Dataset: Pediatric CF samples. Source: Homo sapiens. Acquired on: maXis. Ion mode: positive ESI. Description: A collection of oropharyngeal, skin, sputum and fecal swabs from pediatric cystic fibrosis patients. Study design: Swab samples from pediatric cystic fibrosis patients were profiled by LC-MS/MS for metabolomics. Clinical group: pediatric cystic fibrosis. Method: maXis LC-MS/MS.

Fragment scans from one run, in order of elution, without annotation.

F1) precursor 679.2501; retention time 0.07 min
163.071 3
337.102 54
338.108 12
365.134 100
366.135 29

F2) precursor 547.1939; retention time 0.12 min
233.077 16
234.083 4
337.104 100
338.108 30

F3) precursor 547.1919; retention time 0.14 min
233.074 19
337.101 100
338.105 22
339.109 4

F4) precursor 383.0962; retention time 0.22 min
105.029 70
106.034 6
149.056 100
150.057 10
181.030 11
189.038 5
199.043 32
200.047 4
201.048 5
207.047 7
225.058 20
254.054 3
333.245 8
355.102 4
356.099 4
359.261 6
383.101 4

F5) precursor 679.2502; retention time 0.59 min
337.102 51
338.107 7
365.134 100
366.135 16
367.143 3

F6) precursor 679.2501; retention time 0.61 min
337.101 41
338.109 7
365.134 100
366.139 20
367.139 3

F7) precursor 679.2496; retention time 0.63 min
337.103 38
338.107 9
365.134 100
366.135 20
367.141 2

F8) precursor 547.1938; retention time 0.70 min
233.078 15
234.080 4
337.102 100
338.104 19
339.108 5

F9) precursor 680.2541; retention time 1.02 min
243.099 2
337.103 50
338.104 14
365.133 100
366.137 18
367.142 4

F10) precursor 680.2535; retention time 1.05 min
337.102 52
338.109 9
365.135 100
366.137 25
367.136 4

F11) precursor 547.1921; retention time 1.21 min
212.934 2
233.076 12
251.015 3
281.035 2
337.103 100
337.170 2
338.107 22
339.100 2
365.132 3
442.853 2
469.047 3
477.026 3

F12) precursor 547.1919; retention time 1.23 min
149.059 2
233.076 21
234.084 3
248.035 2
307.018 3
337.102 100
338.108 10
339.112 3
365.135 5
378.893 2
422.158 3
462.824 2
469.028 2
496.742 2

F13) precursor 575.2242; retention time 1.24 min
96.046 7
105.028 5
215.015 4
233.070 7
234.080 5
245.075 5
260.973 4
261.112 33
262.113 9
277.053 4
280.017 5
281.011 4
285.031 4
303.974 7
305.082 4
316.250 5
325.067 6
335.251 5
337.104 57
338.106 8
339.075 5
365.042 5
365.133 100
365.205 4
366.135 16
367.141 5
374.170 4
415.475 6
435.081 4
447.037 4
479.173 4

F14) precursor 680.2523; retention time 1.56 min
337.102 47
338.104 10
365.134 100
366.136 22
367.141 3

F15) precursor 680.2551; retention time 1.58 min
243.096 2
337.104 55
338.105 15
365.133 100
365.189 2
366.138 30
367.137 5

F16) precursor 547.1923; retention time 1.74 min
205.096 3
233.076 11
234.079 2
313.019 2
337.102 100
338.106 18
339.109 3
366.136 3
405.963 2
407.060 5
446.888 2

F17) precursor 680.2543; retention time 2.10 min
337.103 54
338.103 8
365.134 100
366.137 26
367.133 3

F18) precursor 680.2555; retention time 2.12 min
337.102 52
338.104 12
365.134 100
366.138 22
367.143 3

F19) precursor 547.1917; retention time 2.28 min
164.919 2
179.070 2
183.122 2
188.069 3
233.076 20
235.083 2
243.086 2
296.858 2
337.103 100
338.103 13
339.119 2
389.060 2
432.961 2

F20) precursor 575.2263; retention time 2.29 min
170.120 10
229.038 6
233.073 15
244.101 9
261.075 10
261.110 46
262.111 14
263.086 5
337.103 91
338.105 14
364.937 7
365.132 100
366.148 12
369.065 6
430.898 9
450.041 13
455.157 6
503.179 6
515.000 7
516.896 8

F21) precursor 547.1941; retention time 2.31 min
116.982 3
163.073 2
188.066 3
227.100 3
233.074 16
337.022 2
337.102 100
338.108 16
442.916 3
451.974 2

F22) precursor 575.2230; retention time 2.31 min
174.076 5
205.091 6
230.913 6
233.117 4
234.073 5
247.046 4
261.107 29
262.115 4
277.132 7
320.198 5
329.187 4
337.103 54
338.102 13
339.100 6
339.224 5
361.969 5
365.135 100
366.140 17
374.219 5
385.017 5
388.986 4
389.121 4
408.023 7
418.043 4
462.308 4
469.056 5
473.010 4

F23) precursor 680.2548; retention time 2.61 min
337.102 52
338.106 6
365.133 100
366.139 17

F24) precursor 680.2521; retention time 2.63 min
337.102 46
338.106 10
365.134 100
366.136 22
367.139 3

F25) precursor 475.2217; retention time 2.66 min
102.054 6
105.039 7
126.065 8
130.077 8
143.063 8
144.077 100
144.159 7
145.084 11
156.063 7
164.918 7
166.083 6
192.036 6
197.123 9
199.110 9
201.039 6
203.069 6
207.066 8
215.060 7
215.130 8
227.079 11
231.061 10
250.987 6
252.053 8
263.125 11
266.107 7
273.137 7
294.053 7
298.153 6
306.027 8
306.068 7
345.002 6
347.104 10
353.174 7
359.236 6
389.265 11
472.226 8

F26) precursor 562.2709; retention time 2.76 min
84.035 8
105.025 7
130.048 9
149.054 6
154.057 6
163.072 38
164.080 8
201.122 11
214.041 7
217.074 11
224.093 10
247.059 7
249.110 12
251.125 45
255.013 7
258.051 8
267.012 7
267.089 9
270.184 8
281.130 7
325.144 6
337.104 36
338.106 8
365.131 100
366.140 14
367.661 8
377.084 7
392.887 10
414.061 7
418.097 6
462.985 7
467.151 7
505.113 8
509.227 6
537.138 7
547.138 8

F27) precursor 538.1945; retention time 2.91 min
106.030 5
115.037 5
123.058 6
124.042 4
127.083 5
139.035 14
149.059 4
150.063 4
151.037 12
161.064 3
165.057 7
166.061 4
185.070 4
187.044 3
193.042 4
213.070 4
217.045 4
223.051 4
223.095 7
225.065 5
237.121 4
251.122 5
255.111 5
291.090 6
295.108 6
303.083 43
304.086 5
305.090 4
325.123 4
337.102 100
338.105 12
339.116 6
365.130 8
393.121 4
516.119 4
521.133 4

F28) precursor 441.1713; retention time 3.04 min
93.055 10
100.059 7
106.033 7
112.073 7
137.056 7
138.062 6
148.068 7
154.058 10
156.079 7
164.102 8
185.040 15
185.077 8
185.146 7
197.012 13
201.043 6
204.070 7
205.107 7
217.091 6
227.118 6
230.125 6
233.086 7
241.142 17
242.073 7
251.122 6
253.110 7
261.058 6
267.116 9
286.190 8
286.857 8
296.110 8
297.245 7
344.170 9
356.130 7
385.104 8
439.266 12
441.170 100

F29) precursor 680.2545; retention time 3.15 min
337.102 44
338.107 9
365.134 100
366.136 23

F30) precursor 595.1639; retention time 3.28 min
251.126 18
253.132 15
265.139 13
279.121 25
281.135 55
283.149 72
284.149 20
295.055 16
307.058 23
308.059 18
323.143 13
325.072 77
326.074 13
337.068 40
337.101 100
338.077 21
349.067 20
355.079 38
361.066 19
365.105 14
365.132 26
379.078 68
391.082 23
393.096 13
403.075 34
404.083 13
405.101 15
409.092 63
421.090 28
427.094 33
439.104 23
445.099 13
457.112 35
481.114 14
523.121 18
541.138 16
